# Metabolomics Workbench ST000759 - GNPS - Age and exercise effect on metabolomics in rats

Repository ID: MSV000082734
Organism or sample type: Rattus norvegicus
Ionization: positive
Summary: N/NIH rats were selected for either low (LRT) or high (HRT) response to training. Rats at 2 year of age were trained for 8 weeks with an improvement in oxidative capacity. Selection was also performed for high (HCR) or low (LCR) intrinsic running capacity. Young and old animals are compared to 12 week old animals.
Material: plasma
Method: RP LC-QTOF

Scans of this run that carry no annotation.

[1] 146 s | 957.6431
104.108 (5), 487.282 (7), 488.279 (3), 524.371 (2), 546.352 (37), 547.357 (11), 562.320 (1), 563.322 (1), 616.177 (7), 617.179 (14), 674.224 (2), 675.230 (6), 675.265 (2), 786.476 (1), 786.966 (2), 816.025 (6), 816.512 (12), 817.011 (1), 844.558 (1), 853.543 (1), 897.505 (2), 897.657 (2), 901.464 (2), 902.473 (2), 954.594 (1), 957.644 (100)

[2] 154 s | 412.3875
55.055 (1), 59.063 (36), 83.094 (2), 88.114 (7), 100.113 (30), 102.125 (1), 208.165 (1), 231.913 (1), 313.145 (1), 325.174 (1), 325.278 (1), 325.287 (1), 335.309 (1), 352.322 (5), 377.301 (1), 377.334 (2), 394.255 (1), 395.251 (2), 395.273 (1), 395.307 (1), 395.388 (1), 412.392 (100)

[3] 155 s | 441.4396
88.113 (56), 320.978 (3), 321.212 (100), 336.330 (2), 339.227 (4), 354.230 (7), 354.337 (4), 381.236 (19), 383.317 (5), 441.442 (57)

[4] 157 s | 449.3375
59.062 (43), 88.113 (1), 340.292 (7), 347.233 (9), 389.249 (13), 414.332 (5), 449.340 (100)

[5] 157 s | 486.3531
88.112 (26), 100.111 (2), 253.214 (6), 295.200 (5), 486.355 (100)

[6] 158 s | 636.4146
104.109 (2), 184.074 (29), 520.302 (1), 524.372 (24), 574.221 (1), 576.337 (10), 636.418 (100)

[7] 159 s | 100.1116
53.040 (3), 55.057 (100), 58.070 (3), 83.087 (85), 100.114 (84)

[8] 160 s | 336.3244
81.072 (3), 84.082 (3), 88.111 (16), 88.116 (19), 89.118 (8), 149.023 (14), 150.034 (4), 151.094 (20), 166.076 (15), 179.179 (18), 236.180 (13), 251.135 (28), 301.291 (30), 319.276 (21), 319.304 (21), 319.315 (10), 336.320 (100)

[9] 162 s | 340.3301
59.063 (100), 84.091 (8), 88.114 (12), 98.978 (13), 100.111 (7), 102.128 (9), 127.084 (5), 153.099 (3), 205.985 (8), 213.117 (14), 239.147 (4), 253.180 (2), 280.170 (2), 282.225 (7), 305.214 (7), 305.239 (7), 305.255 (5), 322.198 (5), 340.327 (56)

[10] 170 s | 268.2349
59.047 (22), 59.065 (12), 84.079 (22), 85.046 (35), 108.078 (8), 110.023 (4), 121.072 (4), 125.104 (27), 126.093 (14), 143.117 (19), 143.155 (57), 149.020 (59), 149.102 (15), 152.106 (78), 155.116 (15), 167.157 (36), 183.117 (22), 185.162 (6), 191.145 (28), 191.163 (6), 207.912 (23), 208.013 (6), 209.163 (100), 226.122 (43), 251.117 (13), 251.165 (6), 251.186 (67)

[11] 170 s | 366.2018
88.113 (40), 201.044 (18), 223.102 (3), 279.092 (100), 282.187 (3), 283.144 (7), 296.916 (2), 324.193 (5), 349.286 (8), 366.201 (39)

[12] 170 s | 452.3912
84.087 (6), 89.063 (9), 100.114 (2), 239.148 (49), 265.254 (8), 271.942 (10), 363.305 (9), 365.222 (15), 365.231 (9), 375.266 (26), 435.285 (13), 435.365 (18), 452.391 (100)

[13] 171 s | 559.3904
59.063 (15), 59.086 (1), 360.072 (1), 374.087 (1), 469.214 (1), 559.398 (100)

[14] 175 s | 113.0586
53.003 (23), 53.012 (7), 56.969 (17), 67.062 (6), 68.054 (11), 69.039 (39), 69.047 (20), 71.016 (100), 85.079 (22)

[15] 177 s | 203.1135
71.954 (2), 82.999 (100), 101.009 (67), 101.955 (9), 102.092 (5), 102.125 (5), 118.084 (3), 123.077 (4), 141.074 (3), 142.941 (12), 143.020 (19), 143.054 (84), 161.048 (5), 161.095 (7), 161.971 (3), 162.002 (5), 168.101 (14), 173.104 (3), 203.111 (52)

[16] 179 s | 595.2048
59.062 (26), 256.971 (4), 368.950 (3), 412.876 (2), 414.954 (6), 428.885 (1), 472.837 (1), 472.874 (1), 472.937 (3), 472.961 (2), 474.897 (2), 488.070 (3), 524.467 (1), 534.953 (3), 535.193 (12), 535.254 (2), 535.281 (2), 535.340 (2), 542.456 (4), 551.198 (4), 559.470 (1), 560.483 (4), 577.157 (4), 578.386 (4), 578.486 (4), 578.517 (2), 593.287 (1), 595.205 (100)

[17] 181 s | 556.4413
89.060 (3), 133.087 (6), 177.112 (4), 207.033 (2), 209.034 (2), 223.062 (6), 224.064 (2), 225.062 (4), 267.001 (3), 268.002 (2), 268.997 (5), 281.051 (5), 282.052 (3), 283.048 (6), 299.078 (2), 355.071 (7), 356.070 (7), 357.069 (23), 371.102 (13), 371.226 (29), 372.104 (9), 373.100 (40), 447.127 (1), 496.201 (2), 521.131 (4), 539.146 (7), 539.410 (5), 556.442 (100)

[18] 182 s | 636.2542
55.062 (1), 100.113 (17), 124.997 (2), 184.071 (11), 309.282 (9), 384.968 (2), 446.972 (3), 462.992 (4), 515.969 (4), 525.025 (12), 541.047 (2), 576.133 (3), 576.169 (5), 576.230 (2), 600.469 (1), 618.402 (1), 636.257 (100)

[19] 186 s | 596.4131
88.110 (3), 100.114 (4), 123.046 (11), 171.137 (4), 252.224 (3), 279.245 (4), 368.276 (4), 403.356 (100), 427.356 (23), 469.359 (3), 489.055 (13), 497.284 (19), 497.353 (6), 525.357 (8), 536.140 (5), 536.190 (19), 536.249 (19), 536.287 (5), 536.319 (5), 543.376 (26), 543.477 (14), 543.506 (4), 560.479 (5), 561.492 (78), 579.392 (10), 579.493 (10), 579.515 (8), 596.416 (88)

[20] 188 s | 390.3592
62.983 (6), 83.086 (4), 100.115 (8), 104.992 (4), 109.103 (8), 123.084 (9), 127.088 (2), 195.071 (6), 239.230 (19), 247.114 (3), 313.270 (11), 316.233 (14), 330.103 (22), 330.195 (4), 330.247 (98), 355.282 (100), 373.284 (19)

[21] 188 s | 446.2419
83.086 (8), 100.111 (12), 165.095 (19), 309.211 (100), 312.232 (4), 326.234 (4), 383.245 (8), 446.236 (54)

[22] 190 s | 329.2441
57.074 (1), 98.984 (18), 100.112 (1), 102.130 (1), 174.994 (9), 176.988 (3), 177.000 (1), 197.076 (1), 251.004 (6), 252.994 (7), 253.008 (3), 270.126 (1), 312.163 (2), 312.205 (1), 329.244 (100)

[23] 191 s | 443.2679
309.210 (72), 323.225 (100), 341.243 (2), 383.250 (35)

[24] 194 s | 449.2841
59.063 (100), 104.994 (3), 366.219 (3), 367.284 (38), 389.089 (3), 389.256 (19), 449.290 (32)

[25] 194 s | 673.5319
133.981 (17), 329.240 (96), 400.245 (33), 468.381 (100), 570.278 (47), 613.486 (37), 613.503 (20), 656.387 (51)

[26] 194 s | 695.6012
350.305 (2), 351.310 (33), 413.264 (3), 511.870 (4), 579.543 (7), 580.505 (2), 580.535 (100), 686.919 (3), 695.601 (12)

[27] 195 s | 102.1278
58.068 (1), 60.048 (57), 60.084 (32), 74.100 (1), 102.129 (100)

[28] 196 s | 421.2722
88.111 (9), 113.000 (21), 154.934 (4), 169.025 (100), 180.978 (3), 256.960 (3), 256.999 (16), 300.999 (3), 338.965 (5), 360.916 (3), 361.046 (4), 421.274 (98)

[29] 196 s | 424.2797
89.061 (13), 96.995 (6), 133.084 (22), 237.146 (17), 237.165 (6), 239.152 (100), 266.152 (10), 303.941 (4), 337.174 (9), 363.934 (7), 364.225 (7), 407.337 (55), 424.284 (58)

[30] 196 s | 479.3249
59.062 (17), 88.074 (2), 88.113 (100), 89.116 (26), 443.365 (3), 461.382 (10), 479.325 (65)

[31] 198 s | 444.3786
59.062 (40), 88.114 (2), 100.112 (3), 102.130 (2), 133.087 (1), 147.081 (1), 172.982 (1), 175.921 (1), 184.073 (1), 185.113 (2), 217.968 (3), 227.127 (1), 257.257 (1), 277.214 (2), 310.211 (3), 315.178 (6), 323.948 (2), 324.233 (4), 383.282 (1), 399.261 (3), 409.247 (2), 427.285 (2), 427.304 (10), 427.342 (1), 427.380 (6), 444.381 (100)

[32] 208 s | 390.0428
88.112 (84), 100.114 (30), 166.053 (29), 206.090 (44), 225.918 (46), 267.006 (46), 270.062 (50), 285.959 (38), 307.140 (13), 311.290 (13), 329.731 (41), 329.892 (24), 329.944 (96), 329.987 (41), 355.281 (100), 373.233 (77), 373.340 (77)

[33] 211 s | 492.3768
60.083 (2), 100.113 (4), 101.115 (3), 102.128 (100), 307.111 (2), 363.172 (5), 419.237 (3), 475.296 (6)

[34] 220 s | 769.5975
379.319 (71), 413.264 (100), 769.593 (42)

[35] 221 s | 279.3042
54.989 (2), 88.114 (9), 98.977 (100), 149.023 (39), 157.051 (2), 158.995 (20), 159.033 (91), 159.068 (2), 173.052 (2), 201.046 (19), 205.086 (3), 219.017 (2), 219.054 (20), 219.091 (25)

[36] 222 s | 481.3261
59.063 (2), 88.113 (11), 89.116 (9), 113.000 (3), 169.025 (17), 187.037 (7), 327.290 (100), 420.973 (3), 421.272 (32), 463.321 (16), 463.405 (2), 481.326 (28)

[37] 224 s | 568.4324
88.112 (19), 184.076 (2), 533.453 (3), 568.433 (100)

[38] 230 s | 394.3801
57.072 (3), 59.063 (100), 71.088 (3), 88.113 (6), 89.060 (2), 113.132 (3), 133.087 (2), 149.024 (49), 150.027 (66), 151.028 (75), 152.031 (28), 167.034 (4), 168.037 (7), 169.040 (11), 170.039 (4), 195.123 (11), 229.929 (3), 262.154 (2), 271.976 (2), 281.164 (8), 282.167 (8), 311.171 (3), 334.138 (2), 349.327 (3), 352.200 (2), 377.327 (18), 394.379 (94)

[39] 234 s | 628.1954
73.049 (2), 207.032 (7), 223.063 (22), 241.075 (3), 267.000 (21), 281.052 (20), 297.082 (8), 341.019 (19), 355.071 (90), 371.102 (100), 389.115 (3), 429.090 (15), 445.120 (28), 593.156 (7), 611.165 (6), 628.195 (74)

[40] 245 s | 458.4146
88.113 (61), 100.114 (3), 102.127 (3), 132.138 (3), 155.032 (3), 159.065 (14), 173.044 (11), 174.046 (3), 184.071 (2), 285.169 (8), 286.171 (10), 315.181 (6), 381.298 (23), 397.291 (9), 398.295 (100), 441.325 (23), 441.385 (5), 458.420 (51)

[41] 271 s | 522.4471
88.114 (78), 100.111 (6), 115.085 (6), 132.104 (2), 132.118 (9), 132.139 (100), 163.056 (5), 184.070 (21), 325.119 (4), 360.314 (14), 361.329 (41), 416.283 (12), 445.370 (12), 462.328 (13), 487.367 (17), 487.388 (13), 489.418 (9), 504.343 (33), 522.450 (84)

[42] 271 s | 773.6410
184.073 (13), 185.074 (2), 376.295 (9), 391.281 (6), 436.309 (100), 773.649 (39)

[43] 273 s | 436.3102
71.088 (3), 113.133 (4), 149.023 (93), 167.034 (17), 261.149 (5), 279.161 (15), 374.273 (5), 376.290 (44), 391.285 (100), 419.318 (7)

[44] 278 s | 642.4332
105.073 (3), 111.043 (1), 121.062 (2), 239.236 (14), 367.293 (7), 385.293 (43), 413.271 (1), 467.374 (2), 487.343 (27), 505.353 (58), 625.412 (44), 642.439 (100)

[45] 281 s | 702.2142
149.044 (1), 207.030 (4), 221.086 (1), 223.064 (13), 241.078 (1), 267.000 (10), 281.051 (16), 297.085 (7), 315.091 (3), 341.018 (23), 355.069 (53), 371.102 (50), 429.089 (38), 445.121 (36), 463.129 (1), 503.099 (1), 519.137 (2), 651.144 (2), 667.172 (14), 685.173 (1), 702.213 (100)

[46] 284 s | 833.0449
133.087 (7), 175.096 (4), 177.109 (8), 243.127 (4), 265.252 (3), 309.278 (100), 310.279 (9), 310.292 (9), 327.200 (16), 331.174 (9), 332.177 (5), 344.232 (5), 353.298 (8), 413.262 (5), 415.249 (5), 419.225 (9), 442.301 (4), 463.259 (6), 503.317 (12), 635.464 (5), 707.485 (5), 770.893 (7), 773.096 (4), 796.499 (7), 821.851 (6), 828.793 (23), 829.038 (26), 833.048 (94)

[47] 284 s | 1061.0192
133.087 (1), 177.111 (2), 265.165 (1), 309.193 (1), 309.281 (17), 310.280 (3), 335.287 (1), 353.306 (1), 388.264 (1), 397.245 (1), 415.254 (1), 441.365 (1), 476.301 (1), 486.391 (1), 520.339 (1), 652.497 (1), 696.520 (1), 740.575 (1), 874.914 (1), 1046.268 (1), 1049.684 (1), 1049.992 (1), 1055.042 (1), 1055.350 (11), 1055.402 (2), 1055.684 (6), 1057.979 (1), 1061.025 (100)

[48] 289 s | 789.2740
89.061 (4), 133.084 (10), 137.061 (3), 177.112 (3), 221.138 (6), 265.163 (2), 265.246 (9), 283.175 (3), 309.278 (100), 310.283 (19), 311.289 (3), 335.291 (3), 353.310 (2), 371.226 (4), 388.244 (4), 397.245 (3), 415.263 (2), 419.232 (3), 652.491 (7), 771.551 (4), 780.504 (5), 780.747 (7), 781.002 (8), 784.765 (15), 785.010 (12), 785.050 (3), 785.271 (17), 789.268 (86)

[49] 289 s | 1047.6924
133.084 (2), 177.109 (1), 309.279 (12), 310.280 (2), 311.284 (1), 327.206 (1), 353.309 (1), 371.231 (2), 415.257 (2), 432.276 (1), 459.274 (2), 476.308 (1), 503.305 (1), 507.267 (1), 520.338 (1), 591.359 (1), 608.477 (1), 635.477 (1), 652.505 (2), 679.500 (1), 696.539 (1), 740.544 (1), 784.577 (3), 872.651 (1), 1041.681 (2), 1042.018 (9), 1042.336 (2), 1047.694 (100)

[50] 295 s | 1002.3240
133.086 (2), 177.111 (2), 221.144 (1), 239.149 (1), 265.260 (1), 287.145 (1), 309.278 (26), 310.279 (5), 327.197 (1), 344.225 (1), 353.302 (1), 371.229 (1), 375.197 (1), 432.283 (1), 459.281 (1), 503.303 (1), 552.315 (1), 696.508 (1), 697.516 (1), 824.459 (1), 990.643 (1), 990.977 (3), 996.331 (2), 996.652 (16), 996.988 (6), 999.120 (2), 999.445 (1), 1002.323 (100)

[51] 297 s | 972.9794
133.084 (2), 177.115 (2), 221.139 (1), 300.190 (1), 309.278 (26), 310.281 (4), 335.292 (1), 353.299 (2), 371.225 (1), 372.230 (1), 375.211 (1), 388.262 (1), 415.267 (2), 459.280 (1), 503.303 (1), 507.278 (1), 520.327 (1), 595.355 (1), 608.478 (1), 815.551 (1), 895.536 (1), 961.289 (1), 961.617 (2), 966.959 (3), 967.300 (12), 967.638 (4), 969.856 (2), 972.974 (100)
